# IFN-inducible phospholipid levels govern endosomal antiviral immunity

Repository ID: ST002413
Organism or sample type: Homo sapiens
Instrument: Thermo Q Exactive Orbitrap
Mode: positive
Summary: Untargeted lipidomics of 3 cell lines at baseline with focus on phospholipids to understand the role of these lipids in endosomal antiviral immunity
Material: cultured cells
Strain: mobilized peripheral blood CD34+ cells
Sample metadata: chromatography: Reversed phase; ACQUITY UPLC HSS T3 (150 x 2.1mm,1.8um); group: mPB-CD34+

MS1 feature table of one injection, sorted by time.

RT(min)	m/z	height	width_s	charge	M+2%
3.78	132.133	1.8e4	43	-	-
3.78	447.110	1.6e4	4	-	-
3.78	719.223	1.1e4	4	-	-
3.78	312.253	1.1e4	46	-	-
3.78	406.168	8.4e3	4	-	-
3.78	306.204	7.9e3	17	-	-
3.78	139.050	7.2e3	166	-	-
3.78	154.098	6.7e3	55	-	-
3.80	395.312	2.5e4	8	-	-
3.80	359.241	6.6e3	4	-	-
3.81	277.216	7.1e3	110	-	-
3.84	237.138	8.4e3	16	-	-
3.86	127.128	7.1e3	32	-	-
3.87	186.185	8.6e3	77	-	-
3.87	300.974	6.9e3	35	-	-
3.87	218.191	6.7e3	49	-	-
3.90	445.247	1.1e5	4	1	-
3.90	387.193	8.0e4	4	1	-
3.90	359.327	4.4e4	5	1	-
3.90	474.299	1.6e4	4	-	-
3.90	141.133	1.1e4	21	-	-
3.90	162.009	6.9e3	11	-	-
3.90	384.772	1.0e4	5	-	-
3.93	343.132	1.2e4	11	-	-
3.93	237.990	9.7e3	48	-	-
3.93	278.931	8.9e3	59	-	-
3.93	398.923	8.1e3	69	-	-
3.93	199.170	7.5e3	214	-	-
3.93	344.985	6.6e3	37	-	-
3.93	612.413	6.5e3	11	-	-
3.96	169.177	7.0e3	7	-	-
3.99	690.499	9.5e3	20	-	-
4.02	300.914	1.2e4	57	-	-
4.02	590.400	9.4e3	13	-	-
4.02	546.374	9.2e3	33	-	-
4.05	141.133	1.4e4	24	-	-
4.05	284.889	1.2e4	34	-	-
4.05	217.950	6.8e3	22	-	-
4.05	142.948	4.7e4	124	-	-
4.05	418.400	3.2e4	5	-	-
